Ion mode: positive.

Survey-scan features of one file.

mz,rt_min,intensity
614.581,16.30,5.8e1
506.477,16.30,5.4e1
547.513,16.30,3.7e1
136.026,16.30,3.1e1
140.994,16.30,2.4e1
548.523,16.31,1.1e2
674.671,16.31,9.4e1
265.971,16.31,5.1e1
716.691,16.31,4.9e1
527.532,16.31,4.5e1
562.546,16.32,1.2e2
650.655,16.32,1.2e2
664.677,16.32,1.1e2
581.580,16.32,1.0e2
704.699,16.32,6.4e1
496.486,16.32,5.7e1
478.446,16.33,3.0e1
565.557,16.34,7.2e1
577.561,16.34,7.0e1
686.667,16.34,6.5e1
129.988,16.34,3.1e1
701.600,16.34,2.0e1
684.653,16.35,5.3e1
441.347,16.35,5.1e1
504.446,16.35,3.0e1
443.327,16.35,2.8e1
646.637,16.35,1.2e2
406.339,16.35,8.5e1
617.601,16.35,6.9e1
430.917,16.35,5.6e1
511.508,16.35,3.9e1
724.669,16.35,3.8e1
413.246,16.35,3.6e1
518.457,16.35,3.1e1
533.526,16.35,2.5e1
599.516,16.36,4.1e1
515.531,16.36,1.8e1
662.667,16.37,1.2e2
702.694,16.37,7.7e1
586.547,16.37,7.0e1
484.480,16.37,5.0e1
399.317,16.37,3.0e1
149.936,16.37,1.9e1
761.771,16.37,1.8e1
522.509,16.38,9.3e1
605.574,16.38,8.7e1
600.559,16.38,7.3e1
686.647,16.38,6.9e1
508.485,16.38,6.8e1
338.352,16.38,5.3e1
679.659,16.38,5.2e1
139.993,16.38,4.6e1
485.375,16.38,3.0e1
602.576,16.39,1.0e2
563.547,16.39,6.2e1
506.478,16.39,5.0e1
541.542,16.40,4.4e1
313.235,16.40,2.4e1
735.780,16.40,2.2e1
562.536,16.40,1.2e2
652.676,16.40,9.3e1
144.990,16.40,8.7e1
642.594,16.40,6.8e1
537.531,16.40,5.4e1
514.543,16.40,3.5e1
115.086,16.40,2.7e1
602.569,16.41,1.0e2
588.553,16.41,9.4e1
591.562,16.41,9.0e1
633.622,16.41,8.3e1
430.923,16.41,5.5e1
555.555,16.41,5.4e1
553.553,16.42,7.9e1
609.604,16.42,7.9e1
645.618,16.42,7.8e1
623.627,16.42,7.8e1
603.563,16.42,7.0e1
720.718,16.42,5.1e1
561.512,16.42,4.6e1
498.892,16.42,2.7e1
692.700,16.43,7.8e1
558.505,16.43,5.9e1
383.289,16.43,1.8e1
630.595,16.44,1.1e2
676.677,16.44,9.6e1
629.580,16.44,6.7e1
136.030,16.44,3.2e1
421.321,16.44,2.3e1
766.739,16.44,2.2e1
686.666,16.45,6.6e1
546.511,16.45,6.3e1
498.496,16.45,5.7e1
525.515,16.45,5.5e1
675.633,16.45,5.0e1
664.662,16.46,1.1e2
658.630,16.46,1.0e2
522.502,16.46,8.8e1
653.630,16.46,8.4e1
510.499,16.46,7.9e1
663.669,16.46,7.5e1
569.586,16.46,5.9e1
555.569,16.46,5.2e1
141.001,16.46,2.4e1
581.575,16.46,9.5e1
614.571,16.46,8.3e1
577.554,16.46,8.0e1
115.091,16.46,2.7e1
391.303,16.46,1.8e1
753.770,16.46,1.6e1
536.528,16.47,1.1e2
574.538,16.47,1.0e2
406.339,16.47,8.0e1
583.474,16.47,2.1e1
644.609,16.48,9.8e1
652.658,16.48,9.3e1
610.193,16.48,8.4e1
520.490,16.48,6.3e1
654.616,16.48,5.6e1
610.626,16.49,1.2e2
144.987,16.49,8.8e1
600.562,16.49,7.7e1
647.616,16.49,7.3e1
597.581,16.49,6.3e1
537.522,16.49,5.9e1
682.656,16.49,5.7e1
615.579,16.49,5.1e1
587.524,16.49,4.8e1
139.992,16.49,2.7e1
401.942,16.49,2.4e1
602.560,16.50,1.1e2
624.642,16.50,1.1e2
610.615,16.50,1.0e2
548.513,16.50,9.7e1
670.637,16.50,5.8e1
338.338,16.50,3.9e1
736.760,16.50,2.8e1
102.092,16.50,2.6e1
524.527,16.51,9.2e1
583.590,16.51,6.7e1
675.646,16.51,6.2e1
638.659,16.51,1.1e2
672.648,16.51,9.4e1
664.679,16.51,9.3e1
565.548,16.51,8.6e1
674.658,16.51,8.3e1
617.588,16.51,7.6e1
102.086,16.51,2.2e1
607.593,16.52,1.1e2
588.553,16.52,1.0e2
522.512,16.52,8.8e1
158.972,16.52,7.2e1
713.685,16.52,3.2e1
149.935,16.52,1.6e1
662.657,16.53,1.1e2
581.586,16.53,9.2e1
689.676,16.53,5.2e1
906.827,16.53,1.8e1
479.452,16.53,1.8e1
718.706,16.54,7.1e1
610.219,16.54,6.4e1
129.995,16.55,3.6e1
491.440,16.55,2.5e1
456.461,16.55,2.0e1
595.592,16.56,9.0e1
649.631,16.56,8.5e1
413.276,16.56,5.8e1
703.689,16.56,5.0e1
713.672,16.56,4.4e1
498.905,16.56,3.6e1
642.590,16.57,7.3e1
600.552,16.57,6.6e1
525.521,16.57,5.8e1
549.516,16.57,5.5e1
535.503,16.57,5.4e1
550.535,16.57,1.1e2
688.675,16.57,9.7e1
512.515,16.57,7.5e1
546.498,16.57,5.7e1
579.567,16.58,9.2e1
678.683,16.58,8.6e1
651.646,16.58,7.4e1
605.584,16.59,1.0e2
703.659,16.59,5.4e1
650.652,16.60,1.2e2
534.505,16.60,9.2e1
677.676,16.60,7.0e1
494.467,16.60,4.9e1
498.498,16.60,4.7e1
569.504,16.60,4.1e1
519.473,16.60,3.7e1
129.990,16.60,3.3e1
401.941,16.60,1.8e1
616.585,16.61,1.1e2
510.504,16.61,7.9e1
603.575,16.61,7.3e1
430.915,16.61,7.2e1
691.688,16.61,6.3e1
170.100,16.61,2.8e1
421.349,16.61,2.1e1
574.536,16.62,9.0e1
